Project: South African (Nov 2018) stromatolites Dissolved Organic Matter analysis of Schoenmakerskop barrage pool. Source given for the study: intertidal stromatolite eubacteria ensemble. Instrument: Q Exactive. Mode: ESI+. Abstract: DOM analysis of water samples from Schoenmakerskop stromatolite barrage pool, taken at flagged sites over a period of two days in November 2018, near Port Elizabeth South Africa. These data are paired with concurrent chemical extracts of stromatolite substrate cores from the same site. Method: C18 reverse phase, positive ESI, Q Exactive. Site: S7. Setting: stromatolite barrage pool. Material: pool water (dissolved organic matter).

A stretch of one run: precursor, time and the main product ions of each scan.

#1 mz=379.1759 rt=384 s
VS [over 50%]: [283.1073; 361.1643; 379.1724]
S [20 to 50%]: [81.0701; 95.0491; 107.0856; 109.0648; 119.0855; 121.1012; 123.0804; 149.0961; 151.0754; 161.0962; 203.1063; 255.1120; 315.1596; 333.1700; 343.1538]

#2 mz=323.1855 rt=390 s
VS [over 50%]: [323.1815]
S [20 to 50%]: [95.0492; 95.0855; 99.0440; 107.0856; 109.0648; 109.1012; 119.0855; 123.0804; 124.0757; 137.0597; 151.0754; 161.0961; 217.1221; 250.1565; 287.1640; 291.0761; 305.1747]

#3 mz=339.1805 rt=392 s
VS [over 50%]: [81.0700; 93.0699; 95.0491; 95.0856; 97.0648; 99.0440; 107.0855; 109.0648; 109.1012; 111.0804; 119.0855; 121.1011; 123.0804; 133.1011; 149.0961; 303.1593; 321.1685; 339.1776]

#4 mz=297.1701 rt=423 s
VS [over 50%]: [81.0701; 93.0700; 95.0856; 107.0857; 109.0649; 109.1013; 111.0442; 121.1013; 123.0805; 125.0962; 145.1013; 159.1169; 169.0860; 219.1379; 233.1538; 247.1331; 261.1486; 279.1596]

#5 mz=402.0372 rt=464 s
VS [over 50%]: [81.0701; 93.0699; 95.0493; 95.0855; 97.0649; 99.0442; 107.0856; 109.0650; 109.1012; 119.0855; 121.1011; 123.0804; 125.0961; 133.1011; 135.0806; 149.0961; 163.1119; 165.0912]

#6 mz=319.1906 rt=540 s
VS [over 50%]: [107.0855; 301.1799; 319.1898]
S [20 to 50%]: [81.0700; 93.0699; 95.0855; 109.0648; 109.1011; 119.0855; 121.1012; 133.1010; 145.1010; 147.1167; 157.1011; 159.1167; 163.1116; 273.1848; 301.2159]

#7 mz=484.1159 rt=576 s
VS [over 50%]: [81.0700; 91.0580; 93.0699; 95.0491; 95.0856; 99.0441; 105.0699; 107.0856; 109.1013; 119.0854; 121.1012; 133.1012; 135.0805; 344.9759; 415.0369]
S [20 to 50%]: [109.0649; 123.0804; 149.0961]

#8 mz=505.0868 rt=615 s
VS [over 50%]: [418.9951]
S [20 to 50%]: [91.0574; 167.0554]
M [5 to 20%]: [149.0449; 400.9841; 402.9640]
W [up to 5%]: [81.0701; 93.0699; 95.0855; 105.0698; 107.0855; 109.1013; 114.0734; 119.0855; 121.1011; 133.1011; 489.0554]

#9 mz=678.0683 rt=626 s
VS [over 50%]: [91.0574; 608.9890]
S [20 to 50%]: [534.9697; 625.0204]
M [5 to 20%]: [97.0647; 114.0734; 184.0734; 225.0432; 551.0027; 594.9370; 646.4352]
W [up to 5%]: [81.0700; 93.0367; 109.1012; 115.0756; 344.9775; 520.9194; 610.9695]

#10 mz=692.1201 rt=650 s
VS [over 50%]: [91.0574; 167.0555; 534.9700]
S [20 to 50%]: [149.0449; 223.0638; 225.0429; 418.9951; 552.9808; 623.0416]
M [5 to 20%]: [114.0733; 239.0949; 299.0622; 344.9778; 359.0290; 460.9508; 478.9614; 491.0335; 608.9883]

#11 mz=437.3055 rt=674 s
VS [over 50%]: [173.0962; 253.1585; 437.3002]
S [20 to 50%]: [81.0701; 83.0857; 93.0699; 95.0856; 107.0853; 109.1013; 121.1010; 213.1278; 281.1537; 313.1801; 405.2791]
M [5 to 20%]: [123.1167; 211.1123; 229.1228; 295.1693]

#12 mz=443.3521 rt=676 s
VS [over 50%]: [81.0701; 95.0855; 107.0855; 109.1012; 411.2879]
S [20 to 50%]: [83.0856; 93.0699; 119.0854; 121.1011; 123.1167; 131.0856; 133.1011; 135.1168; 145.1014; 147.1169; 149.1325; 173.1326; 425.3497]

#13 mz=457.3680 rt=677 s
VS [over 50%]: [457.3727]
S [20 to 50%]: [81.0702; 107.0854; 109.1013; 317.2483]
M [5 to 20%]: [83.0857; 93.0698; 95.0855; 97.1014; 105.0698; 119.0858; 121.1011; 123.1168; 133.1014; 135.1168; 147.1172; 289.1794; 439.3570]

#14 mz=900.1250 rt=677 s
VS [over 50%]: [91.0575]
S [20 to 50%]: [167.0550; 299.0616; 355.0708; 359.0295; 418.9958; 534.9709; 608.9883]
M [5 to 20%]: [149.0455; 223.0641; 225.0439; 239.0952; 285.0111; 344.9767; 371.1001; 417.0129; 594.9375; 742.9692]

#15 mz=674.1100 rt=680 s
VS [over 50%]: [167.0555; 223.0638; 225.0430; 534.9702]
S [20 to 50%]: [91.0575; 418.9955; 552.9809; 623.0408]
M [5 to 20%]: [149.0449; 227.0221; 239.0954; 299.0614; 417.0162; 460.9515]
W [up to 5%]: [478.9630]

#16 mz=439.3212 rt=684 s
VS [over 50%]: [81.0700; 83.0857; 95.0855; 107.0857; 109.1013; 199.1481; 407.2952]
S [20 to 50%]: [93.0700; 119.0856; 121.1012; 123.1168; 135.1168; 145.1011; 147.1167; 157.1014; 163.1482; 171.1166; 225.1274]

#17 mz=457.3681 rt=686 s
VS [over 50%]: [201.1274; 275.1638; 327.2322; 457.3708]
S [20 to 50%]: [81.0701; 83.0857; 95.0855; 97.1012; 107.0856; 109.1013; 123.1169; 145.1013; 173.1325; 215.1431; 299.2010; 317.2116; 341.2480; 439.3608]

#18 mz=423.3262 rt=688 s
VS [over 50%]: [199.1116; 405.3158; 423.3314]
S [20 to 50%]: [237.1274; 265.1585]
M [5 to 20%]: [81.0700; 83.0858; 93.0699; 95.0856; 107.0855; 109.1013; 123.1171; 147.1168; 173.0962; 183.1165; 209.1332; 213.1269; 223.1490]

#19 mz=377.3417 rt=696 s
VS [over 50%]: [81.0700; 95.0856; 107.0857; 109.1013; 121.1013; 123.1166; 137.1326; 377.3448]
S [20 to 50%]: [83.0857; 93.0700; 115.0756; 133.1014; 135.1169; 149.1323; 163.1483; 177.1639; 289.2892; 359.3313]

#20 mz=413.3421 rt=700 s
VS [over 50%]: [413.3447]
S [20 to 50%]: [81.0701; 95.0856; 109.1013; 303.2677]
M [5 to 20%]: [83.0857; 93.0698; 97.1014; 105.0702; 107.0854; 121.1014; 123.1170; 145.1012; 147.1169; 159.1171; 161.1331; 187.1492; 395.3348]

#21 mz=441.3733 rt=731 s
VS [over 50%]: [441.3798]
S [20 to 50%]: [81.0701; 83.0857; 95.0856; 107.0856; 109.1014; 121.1010; 135.1167; 147.1170; 409.3099]
M [5 to 20%]: [93.0701; 97.1012; 119.0855; 123.1166; 149.1330; 161.1328; 175.1483; 297.2562]

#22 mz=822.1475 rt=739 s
VS [over 50%]: [91.0574; 167.0555]
S [20 to 50%]: [149.0449; 239.0952; 299.0621; 344.9767; 415.0366; 418.9957; 594.9365]
M [5 to 20%]: [221.0848; 225.0431; 359.0287; 460.9511; 478.9622; 549.0221; 608.9891; 612.9481; 683.0085]

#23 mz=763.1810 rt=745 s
VS [over 50%]: [91.0574; 167.0556; 419.9958]
S [20 to 50%]: [149.0448; 225.0429; 239.0951; 299.0621; 300.0628; 418.9953; 490.0573; 569.5347]
M [5 to 20%]: [240.0961; 282.2800; 285.0099; 344.9754; 355.0715; 568.5302; 587.5458]

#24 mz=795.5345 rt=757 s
VS [over 50%]: [795.5343]
M [5 to 20%]: [634.5023; 680.5020]
W [up to 5%]: [90.1164; 160.0645; 180.9223; 335.8065; 401.3515; 406.2477; 412.8070; 440.7714; 662.4982; 777.5272; 787.6304]

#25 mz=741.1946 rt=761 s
VS [over 50%]: [299.0617]
S [20 to 50%]: [91.0574; 167.0554; 359.0286]
M [5 to 20%]: [149.0446; 225.0419; 239.0948; 281.0510; 283.0309; 285.0096; 344.9765; 355.0689; 415.0364]
W [up to 5%]: [221.0840; 236.1488; 342.9978; 429.0895]

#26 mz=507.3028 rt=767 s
VS [over 50%]: [97.0285; 507.3023]
S [20 to 50%]: [194.9998]
M [5 to 20%]: [164.9891; 237.0103]
W [up to 5%]: [104.9680; 218.9997]

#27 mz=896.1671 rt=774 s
VS [over 50%]: [91.0574; 167.0555; 299.0618; 534.9700]
S [20 to 50%]: [149.0448; 223.0635; 225.0428; 239.0949; 285.0093; 355.0700; 418.9949; 623.0394]
M [5 to 20%]: [344.9763; 415.0349; 460.9503; 549.0244; 552.9807; 608.9891]

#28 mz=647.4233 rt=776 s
VS [over 50%]: [535.2974; 647.4197]
S [20 to 50%]: [423.1723; 479.2344; 591.3596; 615.4663]
M [5 to 20%]: [367.1101]
W [up to 5%]: [79.0364; 86.9479; 94.0495; 100.1260; 127.1122; 236.1491; 310.3185; 365.0680; 404.2619; 479.1678; 591.2714]

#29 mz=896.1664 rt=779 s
VS [over 50%]: [91.0574; 167.0554; 344.9761; 418.9948]
S [20 to 50%]: [149.0448; 239.0950; 299.0616; 359.0280; 415.0372]
M [5 to 20%]: [114.0734; 221.0839; 225.0433; 355.0708; 400.9848; 489.0554; 534.9677; 623.0417; 668.9567]

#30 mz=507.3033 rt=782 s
VS [over 50%]: [97.0285; 507.3027]
S [20 to 50%]: [194.9998]
M [5 to 20%]: [164.9890; 237.0101]
W [up to 5%]: [104.9679; 218.9998]

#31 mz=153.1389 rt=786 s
VS [over 50%]: [153.1386]
S [20 to 50%]: [89.0020]
M [5 to 20%]: [98.0073; 101.0113; 112.0179; 117.9595; 135.9701]
W [up to 5%]: [79.9967; 100.0142; 111.0917; 118.9675; 140.9755]
